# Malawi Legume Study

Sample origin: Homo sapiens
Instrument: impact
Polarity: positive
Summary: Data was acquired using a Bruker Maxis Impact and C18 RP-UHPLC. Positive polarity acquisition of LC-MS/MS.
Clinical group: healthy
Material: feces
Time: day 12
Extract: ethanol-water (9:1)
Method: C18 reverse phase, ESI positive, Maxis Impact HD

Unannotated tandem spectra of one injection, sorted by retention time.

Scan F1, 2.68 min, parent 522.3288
522.3286,"100"
520.3236,"28"
520.1943,"11"
507.1593,"8"
503.3109,"20"
436.2128,"12"
423.4639,"8"
412.2467,"7"
410.2533,"14"
409.2452,"17"
407.2313,"8"
353.2219,"11"
323.9573,"8"
314.1978,"7"
313.2030,"15"
312.1903,"42"
310.1767,"16"
215.1406,"29"
215.1146,"7"
211.1462,"20"
195.1150,"10"
183.1487,"17"
178.1161,"9"
177.1119,"12"
153.0918,"12"
133.0812,"14"
126.0577,"11"
89.0565,"15"

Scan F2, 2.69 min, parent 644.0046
644.0050,"100"
641.5425,"10"
641.0128,"7"
629.1271,"9"
609.3774,"5"
602.0269,"13"
601.9510,"6"
582.0151,"7"
567.0690,"5"
548.5788,"5"
531.1257,"7"
531.0574,"7"
488.0832,"6"
449.9302,"5"
436.1569,"5"
422.9323,"5"
405.4149,"5"
405.1077,"5"
367.9971,"6"
336.0008,"6"
294.0150,"6"
273.0235,"5"
264.9226,"5"
256.1055,"5"
215.1364,"5"
176.0679,"7"
140.0653,"6"
85.0283,"5"

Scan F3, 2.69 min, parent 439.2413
413.3346,"6"
349.0173,"6"
326.7070,"8"
323.0545,"6"
319.3768,"6"
304.1506,"7"
294.2138,"16"
293.2073,"9"
293.1759,"11"
292.2041,"49"
278.9058,"6"
276.1808,"20"
275.1769,"42"
271.1584,"8"
257.0621,"7"
240.0200,"6"
237.0864,"8"
231.8925,"7"
222.1278,"7"
221.1290,"10"
213.0379,"7"
206.1199,"10"
204.1025,"66"
194.9412,"7"
149.0120,"7"
147.0435,"100"
146.1689,"6"
117.0863,"8"

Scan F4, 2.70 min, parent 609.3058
609.3113,"100"
607.6827,"2"
584.7759,"3"
521.5330,"3"
499.0914,"2"
486.7092,"3"
485.1165,"2"
482.4324,"4"
466.1251,"3"
465.1028,"12"
450.3654,"4"
436.1632,"2"
369.1194,"2"
362.0942,"3"
360.0084,"2"
347.0938,"3"
304.0519,"8"
303.0492,"52"
302.9796,"3"
297.0520,"3"
229.1580,"3"
227.0957,"3"
212.1069,"3"
177.0552,"3"
147.0670,"4"
145.0272,"2"
107.0509,"3"
85.0272,"5"

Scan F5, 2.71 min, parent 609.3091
609.3093,"100"
607.2859,"1"
606.3598,"1"
580.2159,"1"
466.1126,"1"
465.0999,"3"
426.1254,"1"
373.0438,"1"
337.2952,"1"
305.0533,"1"
304.0482,"1"
303.0520,"13"
294.0258,"1"
147.0673,"1"
129.0531,"1"
85.0297,"1"

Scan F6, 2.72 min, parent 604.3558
604.3535,"100"
588.3326,"53"
587.3238,"82"
585.3071,"16"
561.4680,"13"
547.1428,"13"
523.7479,"14"
520.5085,"15"
518.2756,"14"
483.7160,"13"
468.1816,"12"
418.9520,"14"
407.1103,"14"
365.1234,"13"
318.0371,"18"
315.0824,"12"
309.1058,"21"
304.0992,"12"
274.7903,"12"
213.1217,"11"
177.1128,"27"
149.0115,"13"
140.0712,"13"
133.0867,"28"
122.0240,"12"
111.0405,"14"
107.0671,"11"
85.0279,"13"

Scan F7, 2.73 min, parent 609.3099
609.3095,"100"
466.1103,"3"
465.1016,"9"
304.0548,"9"
303.0500,"67"
147.0667,"3"
129.0533,"3"

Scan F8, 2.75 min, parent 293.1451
293.1446,"100"
277.0922,"8"
271.1345,"4"
265.0595,"4"
262.1192,"5"
251.0798,"16"
249.1519,"4"
246.0504,"4"
240.1168,"6"
227.1054,"6"
223.0548,"5"
223.0027,"4"
221.1203,"4"
213.1223,"5"
208.0426,"3"
207.0570,"17"
204.1037,"5"
196.0891,"5"
187.0273,"7"
184.0026,"3"
175.1124,"5"
172.0819,"4"
162.9711,"4"
161.0080,"5"
154.0262,"6"
147.0506,"11"
131.0679,"4"
101.0592,"5"

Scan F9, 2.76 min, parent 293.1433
293.1448,"100"
291.1635,"7"
291.1414,"8"
275.1798,"11"
271.0997,"9"
270.0343,"8"
268.1690,"8"
255.0361,"9"
252.9768,"5"
248.8932,"8"
240.1229,"7"
223.1390,"8"
210.0562,"6"
204.1039,"15"
201.0059,"8"
189.0405,"6"
183.0694,"6"
172.9683,"12"
171.0418,"6"
161.0666,"10"
157.0186,"6"
153.1292,"7"
153.0512,"6"
147.0450,"13"
116.9902,"7"
78.0623,"9"

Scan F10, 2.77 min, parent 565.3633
565.3643,"45"
563.7465,"17"
562.8761,"30"
549.1096,"21"
548.3391,"22"
547.3339,"100"
508.1236,"12"
500.1018,"16"
493.9899,"14"
466.4801,"13"
462.8776,"12"
438.2361,"12"
404.0489,"14"
398.1375,"12"
360.8594,"12"
350.8709,"12"
331.8392,"12"
310.1919,"15"
291.1719,"12"
268.0342,"12"
210.0748,"13"
198.0780,"16"
178.1159,"12"
134.0918,"16"
133.0859,"20"
131.0705,"13"
97.0304,"13"
89.0587,"33"

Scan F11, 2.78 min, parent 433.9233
292.2026,"35"
275.1749,"12"
243.1638,"4"
221.1304,"8"
204.1024,"56"
203.1190,"10"
147.0446,"100"
119.0486,"18"

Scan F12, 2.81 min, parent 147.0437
147.0424,"100"
130.0063,"9"
119.0680,"5"
119.0474,"25"
102.9705,"5"
97.0275,"7"
91.0550,"10"

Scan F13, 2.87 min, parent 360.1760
360.1776,"100"
358.1705,"4"
357.6823,"2"
349.1813,"1"
348.0078,"2"
347.1671,"2"
339.2282,"2"
327.2910,"1"
327.2080,"1"
327.1019,"1"
322.8087,"2"
309.1703,"1"
297.9913,"2"
295.1564,"1"
264.0396,"1"
246.0542,"2"
245.1401,"2"
223.1059,"2"
182.0678,"1"
177.0503,"1"
168.0700,"1"
165.0777,"2"
165.0445,"1"
163.0260,"2"
150.0667,"1"
149.0589,"1"
139.0456,"1"
89.0635,"1"

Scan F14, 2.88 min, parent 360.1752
360.1772,"100"
357.6699,"3"
353.2552,"3"
348.1790,"2"
339.2198,"2"
331.0992,"3"
325.0660,"2"
323.1946,"2"
321.8968,"2"
312.1980,"3"
297.9852,"2"
288.1489,"3"
273.1342,"2"
270.9868,"3"
268.9208,"2"
251.9842,"2"
237.0354,"2"
229.1299,"2"
226.8645,"2"
212.1442,"3"
211.2133,"3"
198.9091,"3"
174.0709,"2"
144.0767,"3"
110.0725,"5"
91.0619,"3"
89.0600,"2"
88.0387,"2"

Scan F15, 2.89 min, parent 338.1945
326.0717,"36"
317.0515,"33"
316.9772,"25"
303.0564,"24"
293.1431,"24"
283.0856,"22"
266.1104,"28"
261.1555,"37"
241.1157,"34"
240.1239,"43"
233.0704,"28"
225.0550,"22"
218.0992,"23"
197.1115,"43"
188.1069,"26"
183.0804,"30"
177.1130,"42"
166.0935,"100"
157.0683,"28"
147.0444,"34"
133.0879,"46"
129.0567,"35"
126.0447,"28"
120.0795,"39"
111.0444,"50"
87.0451,"47"
83.0472,"25"
80.0533,"27"

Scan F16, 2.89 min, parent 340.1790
340.1799,"100"
338.1694,"3"
338.1065,"7"
337.6759,"1"
331.2130,"1"
327.0747,"2"
326.8318,"1"
306.0944,"1"
295.1988,"1"
287.0550,"1"
278.9504,"1"
261.1385,"1"
229.0447,"1"
213.0992,"1"
199.1011,"1"
193.0801,"1"
185.1147,"1"
184.1053,"1"
178.0987,"1"
177.1144,"1"
177.0127,"1"
160.9900,"1"
155.0734,"1"
144.0766,"2"
133.0803,"1"
122.0666,"1"
89.0583,"2"
87.0360,"1"

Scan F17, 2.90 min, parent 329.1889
313.0453,"15"
304.0093,"12"
289.9727,"18"
286.1765,"22"
285.9963,"21"
285.7110,"20"
284.1181,"12"
282.0159,"16"
255.9227,"15"
252.9332,"14"
251.0407,"12"
235.1816,"12"
227.1181,"14"
220.0361,"13"
219.1364,"12"
214.0400,"13"
210.1149,"35"
190.8600,"14"
188.1058,"62"
177.1125,"39"
173.0752,"11"
166.0851,"79"
149.0607,"14"
144.0750,"50"
135.0995,"18"
133.0820,"46"
107.0698,"15"
89.0612,"100"

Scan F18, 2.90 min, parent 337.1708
337.1691,"100"
331.2220,"3"
326.0604,"10"
321.1318,"3"
318.0515,"4"
315.1515,"11"
315.1006,"4"
312.0630,"4"
303.0483,"3"
296.9905,"3"
288.9536,"4"
287.0591,"6"
283.1740,"5"
277.0972,"7"
271.1203,"3"
262.0532,"4"
251.0824,"9"
240.1124,"6"
207.0520,"6"
193.1342,"4"
188.1128,"5"
183.0834,"3"
177.1143,"5"
167.1064,"5"
166.0876,"6"
133.0836,"5"
120.0824,"4"
89.0573,"6"

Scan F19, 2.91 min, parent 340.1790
340.1797,"100"
338.1879,"3"
338.1095,"5"
338.0770,"2"
337.6843,"2"
327.0721,"2"
325.9998,"1"
321.8150,"1"
318.1973,"1"
310.1241,"2"
306.9565,"2"
302.1909,"1"
294.9543,"1"
280.1622,"2"
279.1117,"2"
263.0697,"1"
256.1397,"1"
250.7739,"1"
239.0795,"2"
203.1501,"1"
195.0320,"2"
188.1066,"1"
179.0057,"2"
176.0370,"2"
165.0890,"1"
158.9983,"1"
124.0802,"1"
86.0940,"1"

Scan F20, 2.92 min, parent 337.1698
337.1691,"100"
332.8951,"8"
330.9986,"8"
326.0643,"23"
287.0524,"11"
274.9270,"14"
273.9627,"9"
267.0601,"10"
265.9994,"9"
254.1380,"10"
251.0747,"9"
242.9487,"8"
227.9734,"9"
227.1182,"7"
224.1563,"8"
213.1158,"11"
208.0559,"8"
192.0385,"11"
184.0342,"9"
180.9252,"8"
179.0613,"10"
168.0380,"11"
166.0905,"9"
163.0285,"11"
160.9716,"11"
157.0469,"8"
144.0778,"11"
133.0832,"16"

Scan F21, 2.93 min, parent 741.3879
741.3890,"100"
739.4512,"1"
738.8261,"1"
737.4104,"1"
721.4190,"1"
704.1993,"1"
660.9606,"1"
644.0240,"1"
641.4512,"1"
636.6114,"1"
625.7521,"1"
624.1434,"1"
623.1110,"1"
622.0304,"1"
588.2167,"1"
511.4227,"1"
499.7166,"1"
497.0798,"1"
490.9930,"1"
455.2369,"1"
418.9853,"1"
368.0896,"1"
363.1610,"1"
330.9902,"1"
311.7422,"1"
265.1660,"1"
253.0485,"1"
162.0543,"1"

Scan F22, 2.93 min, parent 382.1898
382.1899,"100"
380.1759,"4"
379.6804,"2"
371.6995,"2"
366.0029,"1"
360.0190,"1"
351.3670,"2"
347.1684,"2"
327.1990,"1"
319.1498,"1"
313.2070,"1"
287.1488,"3"
286.9684,"1"
285.0685,"1"
256.8991,"1"
253.0210,"1"
239.0870,"1"
231.1198,"1"
230.1136,"2"
223.1370,"1"
216.0799,"1"
208.1038,"1"
193.0371,"1"
147.0475,"2"
139.0520,"1"
133.0796,"1"
97.0646,"1"
86.0929,"1"

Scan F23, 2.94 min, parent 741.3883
741.3895,"100"
738.4523,"1"
737.4329,"2"
547.2415,"1"
499.1436,"1"

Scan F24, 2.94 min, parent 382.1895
382.1898,"100"
380.1654,"1"
379.6859,"2"
379.2000,"1"
379.1562,"1"
376.1883,"1"
351.7765,"1"
347.9634,"1"
345.9675,"1"
343.4093,"1"
331.2152,"2"
317.9901,"1"
302.2094,"1"
298.1103,"1"
263.1470,"2"
262.9649,"1"
245.0664,"1"
216.1080,"1"
201.0414,"1"
190.1221,"1"
177.1173,"2"
140.0531,"1"
132.0715,"1"
129.0541,"2"
116.0015,"1"
111.0530,"1"
99.0448,"1"
89.0592,"2"

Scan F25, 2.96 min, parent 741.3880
741.3903,"100"
718.0560,"2"
632.1436,"3"
628.1594,"4"
622.0247,"3"
616.3139,"2"
612.1305,"3"
611.0845,"4"
610.2988,"2"
602.9549,"3"
601.9149,"3"
572.5426,"3"
558.5345,"2"
524.3062,"2"
484.5664,"4"
469.6580,"3"
468.8892,"2"
391.9672,"3"
369.9482,"3"
366.0370,"3"
303.9907,"2"
295.9526,"3"
288.7291,"2"
249.1438,"3"
187.0821,"3"
147.0440,"4"
133.0932,"3"
118.9638,"3"

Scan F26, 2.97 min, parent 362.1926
362.1923,"100"
360.6814,"4"
360.1797,"6"
353.0027,"2"
339.7455,"2"
339.1859,"2"
337.8923,"2"
319.0897,"2"
304.9485,"2"
297.1005,"2"
259.1094,"2"
256.1357,"2"
223.1551,"3"
207.0643,"2"
194.0761,"2"
188.0976,"2"
181.0214,"2"
177.1122,"5"
171.0318,"2"
167.0217,"2"
166.0937,"2"
163.0285,"3"
155.0717,"2"
149.0257,"2"
132.1010,"2"
128.9720,"4"
113.0561,"3"
89.0569,"8"

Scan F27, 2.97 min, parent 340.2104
338.1052,"32"
292.8673,"7"
287.1280,"7"
267.0720,"6"
254.1039,"7"
247.1688,"7"
246.9915,"7"
221.1414,"15"
212.0364,"8"
206.2487,"8"
188.0602,"8"
178.1182,"10"
177.1109,"34"
169.0323,"7"
155.1006,"32"
146.0935,"6"
134.0820,"6"
133.0844,"100"
124.0804,"21"
111.0732,"19"
107.0691,"8"
107.0529,"9"
105.0355,"6"
102.0686,"43"
97.0649,"6"
93.0743,"9"
89.0584,"88"
80.0544,"21"

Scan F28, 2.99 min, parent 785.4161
785.4145,"100"
782.5087,"1"
782.4587,"1"
781.4756,"2"
753.2258,"1"
744.6939,"1"
741.3760,"1"
721.7814,"1"
668.6617,"1"
666.1641,"1"
583.0147,"1"
581.0074,"1"
569.3072,"1"
530.7539,"1"
478.3696,"1"
470.0588,"1"
453.1660,"1"
409.1338,"1"
395.0059,"1"
376.0730,"1"
374.2181,"1"
317.3537,"1"
316.1862,"1"
305.1593,"1"
299.1371,"1"
282.1313,"1"
264.0266,"1"
162.0586,"1"

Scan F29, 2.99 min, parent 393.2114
393.2110,"35"
391.2387,"12"
391.1934,"33"
376.2096,"19"
375.1982,"15"
371.1941,"15"
370.6784,"15"
370.1660,"29"
349.1877,"17"
338.8230,"12"
331.1984,"14"
331.1726,"16"
303.1854,"15"
296.7995,"13"
287.1503,"14"
274.1356,"30"
252.1281,"52"
230.1185,"20"
219.1245,"16"
208.1049,"22"
187.0928,"12"
177.1094,"16"
133.0877,"53"
131.0492,"19"
99.0436,"32"
90.0636,"21"
89.0584,"100"
87.0424,"12"

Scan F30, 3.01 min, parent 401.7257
399.2136,"32"
393.7085,"69"
393.2043,"74"
391.2316,"36"
383.4450,"30"
381.7723,"32"
379.1783,"38"
370.4270,"29"
366.2293,"29"
274.1430,"61"
261.1339,"35"
259.1205,"29"
252.1251,"100"
252.0880,"35"
251.0867,"47"
240.1292,"41"
224.1001,"28"
207.0537,"42"
189.0498,"27"
186.0827,"35"
183.0721,"35"
144.0688,"29"
133.0824,"61"
111.0447,"41"
99.0424,"37"
90.0554,"28"
89.0582,"50"
86.0965,"37"

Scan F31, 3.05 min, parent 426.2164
426.2157,"100"
424.2044,"4"
423.7108,"6"
423.2104,"1"
393.7036,"2"
393.2047,"1"
384.1331,"1"
380.8354,"2"
340.6845,"1"
312.1138,"1"
304.1960,"1"
303.0521,"1"
301.8100,"1"
300.0518,"1"
274.1473,"2"
252.1301,"1"
230.1155,"1"
222.0090,"1"
218.0809,"1"
194.9851,"1"
188.0965,"1"
180.1006,"1"
177.1111,"1"
175.9619,"1"
166.0909,"2"
148.1135,"1"
133.0856,"2"
89.0599,"3"

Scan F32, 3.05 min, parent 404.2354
401.7151,"6"
327.2021,"6"
305.1641,"8"
283.1521,"6"
261.1362,"10"
241.1355,"14"
219.1230,"16"
217.1107,"10"
199.0981,"7"
188.1074,"8"
178.1117,"9"
177.1132,"23"
176.1043,"9"
166.0911,"20"
163.0803,"6"
151.0970,"8"
144.0787,"10"
134.0853,"9"
133.0853,"32"
129.0545,"8"
111.0408,"15"
109.0585,"6"
107.0678,"6"
100.0487,"8"
99.0433,"22"
89.0583,"100"
87.0425,"45"
83.0490,"9"

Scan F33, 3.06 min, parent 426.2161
426.2167,"100"
424.2024,"1"
423.7101,"5"
423.2107,"2"
415.7234,"1"
415.2251,"3"
402.6566,"1"
401.6969,"1"
393.2160,"2"
392.1972,"2"
382.0133,"1"
377.1026,"1"
375.2034,"1"
365.2803,"1"
349.1773,"1"
324.9060,"1"
305.1554,"1"
300.0554,"2"
273.1605,"1"
252.1318,"2"
230.1143,"1"
225.0900,"1"
177.1075,"1"
133.0863,"2"
111.0446,"1"
107.0723,"1"
99.0439,"1"
89.0581,"3"

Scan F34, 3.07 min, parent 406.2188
406.2186,"100"
404.7068,"1"
404.2094,"7"
403.7122,"3"
403.2155,"2"
395.7324,"1"
395.2306,"5"
354.9638,"1"
351.2029,"1"
303.1841,"1"
251.0821,"1"
232.1234,"1"
221.1427,"1"
219.1267,"1"
202.9531,"1"
197.1111,"2"
188.1005,"2"
179.1142,"1"
177.1143,"3"
166.0874,"2"
163.0977,"1"
147.0423,"1"
144.0768,"3"
133.0863,"4"
122.0658,"1"
90.0615,"1"
89.0595,"7"
87.0472,"1"

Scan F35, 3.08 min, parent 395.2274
393.1827,"9"
392.6959,"6"
391.1636,"7"
331.1728,"7"
309.1870,"9"
305.1347,"6"
303.1830,"6"
283.1839,"9"
261.1603,"6"
232.1279,"7"
221.1391,"9"
217.0980,"9"
210.1230,"17"
188.1043,"44"
177.1120,"57"
171.0122,"6"
166.0916,"69"
164.1069,"12"
164.0725,"6"
147.0925,"7"
144.0764,"38"
134.0892,"14"
133.0860,"78"
131.0704,"8"
124.0799,"7"
107.0637,"7"
89.0586,"100"
80.0559,"10"

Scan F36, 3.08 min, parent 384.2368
382.1958,"6"
349.1627,"4"
313.2027,"8"
309.8744,"6"
260.1301,"6"
254.9862,"5"
221.1414,"14"
199.1205,"16"
195.1230,"6"
177.1130,"65"
168.1087,"8"
164.1067,"4"
155.0964,"25"
146.0958,"16"
145.0269,"5"
139.9586,"5"
138.0989,"5"
134.0915,"7"
133.0866,"77"
133.0609,"5"
124.0813,"23"
124.0531,"5"
112.0483,"4"
111.0715,"4"
102.0664,"14"
91.0729,"4"
89.0586,"100"
80.0543,"18"

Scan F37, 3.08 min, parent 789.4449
789.4474,"100"
787.7720,"1"
787.4711,"1"
786.5018,"1"
786.4164,"2"
786.1583,"1"
785.4984,"2"
785.4079,"1"
768.9453,"1"
665.4390,"1"
657.6969,"1"
555.5451,"1"
554.9761,"1"
527.1223,"1"
525.4031,"1"
507.0823,"1"
503.2546,"1"
480.9549,"1"
480.0600,"1"
430.1093,"1"
401.0198,"1"
371.2196,"1"
301.1142,"1"
299.1361,"2"
254.9816,"1"
238.0411,"1"
237.0404,"1"
133.0876,"1"

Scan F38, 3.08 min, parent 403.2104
403.2120,"100"
401.1949,"10"
396.2348,"4"
396.1140,"5"
395.2277,"11"
393.2119,"4"
391.2357,"4"
381.7018,"5"
350.1784,"5"
347.1414,"5"
262.1307,"9"
259.1081,"4"
251.0791,"11"
248.1060,"4"
233.0694,"5"
232.1316,"6"
221.1417,"4"
219.1218,"6"
210.1152,"11"
207.0579,"4"
196.0861,"5"
188.1024,"4"
166.0919,"11"
152.0578,"4"
146.0939,"4"
133.0840,"17"
111.0451,"6"
89.0584,"20"

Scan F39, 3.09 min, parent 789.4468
789.4462,"100"
786.4914,"2"
786.4333,"4"
785.4857,"2"
785.4030,"3"
772.7502,"2"
749.8055,"2"
748.1786,"2"
725.6453,"2"
718.0432,"2"
698.5493,"2"
575.7150,"2"
548.1891,"2"
526.2745,"3"
500.0561,"2"
499.1801,"2"
490.5292,"2"
482.1273,"2"
475.1473,"2"
364.0807,"2"
331.1097,"2"
310.1789,"2"
303.1270,"2"
245.0402,"2"
230.0002,"2"
209.0645,"2"
177.0527,"2"
162.0559,"4"

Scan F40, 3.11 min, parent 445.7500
438.7217,"23"
437.2355,"47"
435.2396,"20"
423.2172,"28"
415.2246,"34"
404.0907,"20"
375.1951,"28"
365.1523,"25"
364.1182,"18"
362.8182,"21"
305.1504,"24"
304.1397,"19"
296.1500,"21"
289.7535,"20"
277.0927,"25"
274.1458,"23"
252.1323,"46"
230.1188,"24"
208.1034,"24"
205.0916,"20"
196.0960,"37"
166.0957,"21"
161.0618,"20"
155.0689,"24"
133.0842,"75"
111.0425,"37"
89.0588,"100"
84.9584,"18"

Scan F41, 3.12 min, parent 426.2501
416.2325,"21"
404.1991,"25"
327.2025,"25"
318.1711,"19"
310.0945,"19"
294.7232,"22"
283.1895,"17"
267.1480,"20"
254.1475,"27"
251.0804,"26"
243.1109,"17"
241.1351,"41"
233.0749,"26"
232.1249,"44"
219.1207,"19"
217.1084,"34"
210.1226,"34"
207.0555,"34"
188.1049,"20"
185.1304,"19"
177.1182,"58"
166.0905,"28"
161.0651,"33"
144.0787,"46"
133.0839,"100"
122.0625,"17"
99.0463,"23"
89.0593,"80"

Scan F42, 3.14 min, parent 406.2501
406.2548,"6"
376.3649,"6"
371.2227,"5"
339.2228,"5"
266.1750,"7"
265.1616,"5"
221.1375,"13"
220.1200,"5"
200.1381,"5"
199.1251,"31"
195.1208,"6"
192.9487,"5"
177.1110,"28"
175.0970,"5"
168.1075,"12"
155.0990,"38"
146.0896,"5"
133.0852,"73"
124.0837,"13"
111.0746,"6"
107.0677,"5"
102.0667,"13"
102.0512,"5"
100.9937,"5"
90.0619,"11"
89.0586,"100"
87.0423,"7"
80.0534,"5"

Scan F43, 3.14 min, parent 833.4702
833.4723,"100"
830.4767,"4"
829.4371,"7"
813.5303,"3"
801.2819,"2"
775.6796,"2"
765.7808,"2"
754.8690,"3"
722.6169,"2"
708.4280,"2"
667.1511,"2"
591.1429,"2"
586.7630,"2"
575.5610,"2"
552.1711,"2"
538.0697,"3"
494.5873,"2"
492.6981,"3"
467.1821,"2"
449.1400,"2"
437.3678,"2"
394.1145,"3"
388.1072,"2"
381.0595,"3"
374.0815,"3"
306.9688,"2"
254.0553,"2"
177.1094,"2"

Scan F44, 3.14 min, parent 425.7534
424.2169,"13"
418.2546,"17"
417.7175,"15"
417.2488,"41"
412.0176,"21"
403.7001,"14"
361.2937,"13"
355.0683,"13"
348.6948,"18"
347.3911,"13"
339.2212,"13"
328.1591,"13"
323.3814,"21"
254.1455,"14"
251.0846,"20"
239.1511,"22"
221.1403,"33"
218.1028,"19"
210.1182,"28"
207.0549,"23"
197.0854,"13"
188.1060,"23"
177.1128,"17"
166.0895,"21"
134.0849,"22"
133.0838,"36"
106.0510,"13"
89.0579,"100"

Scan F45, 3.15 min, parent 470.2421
470.2424,"100"
468.7360,"2"
468.2457,"2"
468.1923,"2"
467.7373,"9"
467.2324,"12"
459.7538,"2"
459.2502,"3"
450.9952,"1"
406.2622,"1"
391.1939,"1"
369.0715,"1"
341.1944,"2"
337.0583,"1"
331.1767,"1"
318.1705,"2"
304.1422,"1"
296.1546,"5"
252.1353,"1"
233.0685,"1"
232.1198,"1"
230.1172,"1"
215.1351,"1"
177.1104,"3"
145.0195,"1"
133.0853,"4"
89.0594,"5"
87.0408,"1"

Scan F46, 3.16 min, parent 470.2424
470.2422,"100"
468.2261,"2"
467.7314,"7"
467.2354,"7"
463.3867,"1"
460.7502,"1"
460.2549,"1"
459.7529,"2"
459.2543,"3"
447.1057,"1"
340.1769,"1"
327.0456,"1"
324.0761,"1"
318.1798,"1"
296.1516,"2"
277.0970,"1"
274.1448,"1"
252.0896,"1"
251.0839,"1"
230.1142,"2"
204.0961,"1"
177.0536,"1"
167.9155,"1"
164.0691,"1"
157.0894,"1"
133.0829,"3"
99.0444,"1"
89.0586,"3"

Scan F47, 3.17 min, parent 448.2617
416.0470,"10"
285.1754,"14"
263.1480,"10"
249.0518,"9"
241.1365,"15"
223.8120,"11"
221.1442,"14"
219.1215,"10"
210.1186,"12"
197.1052,"11"
189.0433,"11"
176.1224,"9"
172.0396,"9"
171.0664,"9"
166.0902,"23"
159.1001,"9"
155.0919,"16"
155.0627,"11"
144.0778,"28"
133.0856,"67"
129.0534,"16"
125.0573,"11"
111.0438,"22"
110.0688,"13"
99.0408,"10"
89.0604,"100"
87.0369,"10"
83.0491,"21"

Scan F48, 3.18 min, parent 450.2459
450.2448,"100"
448.7332,"5"
448.6905,"2"
448.2327,"10"
448.1709,"2"
447.7431,"5"
447.2380,"7"
439.2526,"2"
426.7269,"1"
353.0149,"2"
280.0580,"1"
263.1535,"1"
262.1208,"2"
241.0527,"1"
232.1411,"2"
210.1136,"3"
201.1040,"1"
194.1467,"2"
188.1003,"4"
177.1140,"4"
166.0925,"4"
151.0925,"1"
134.0984,"2"
133.0699,"1"
129.0550,"1"
122.0719,"2"
99.0403,"1"
89.0597,"10"

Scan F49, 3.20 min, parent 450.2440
450.2461,"100"
448.7353,"4"
447.7388,"6"
447.2381,"10"
439.2396,"3"
402.1074,"2"
394.1054,"2"
366.1458,"2"
360.2511,"2"
343.1085,"2"
339.1615,"2"
314.1075,"2"
308.8520,"2"
277.0935,"3"
265.9586,"2"
263.1395,"4"
254.1495,"2"
219.0250,"2"
210.1092,"3"
197.1085,"2"
192.0732,"2"
188.1053,"5"
177.1144,"5"
166.0892,"6"
144.0794,"4"
133.0909,"6"
109.1093,"2"
89.0585,"7"

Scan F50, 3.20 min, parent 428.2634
417.8419,"9"
379.6889,"9"
351.1139,"12"
343.0825,"9"
315.7086,"9"
290.1854,"12"
265.1546,"65"
255.0730,"9"
252.0886,"11"
248.9717,"12"
239.1442,"14"
221.1237,"16"
220.9948,"9"
220.1275,"9"
189.0481,"9"
177.1143,"51"
177.0543,"59"
146.1211,"11"
146.0923,"22"
145.0272,"13"
133.0874,"78"
131.0737,"10"
124.0833,"25"
107.0685,"9"
102.0657,"20"
90.0627,"12"
89.0584,"100"
87.0443,"22"

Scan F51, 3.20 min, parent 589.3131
589.3133,"100"
587.3168,"13"
586.8135,"12"
586.3016,"21"
578.8184,"7"
578.3105,"5"
540.9413,"4"
492.5977,"3"
488.0587,"4"
457.5083,"4"
365.1613,"5"
361.1902,"4"
350.1927,"4"
343.9377,"3"
343.1678,"7"
343.1385,"6"
318.0838,"4"
305.1689,"5"
289.0251,"4"
287.1504,"5"
283.1445,"4"
263.1507,"3"
260.0404,"3"
207.0538,"5"
203.0740,"3"
177.0514,"5"
133.0817,"4"
113.0618,"5"
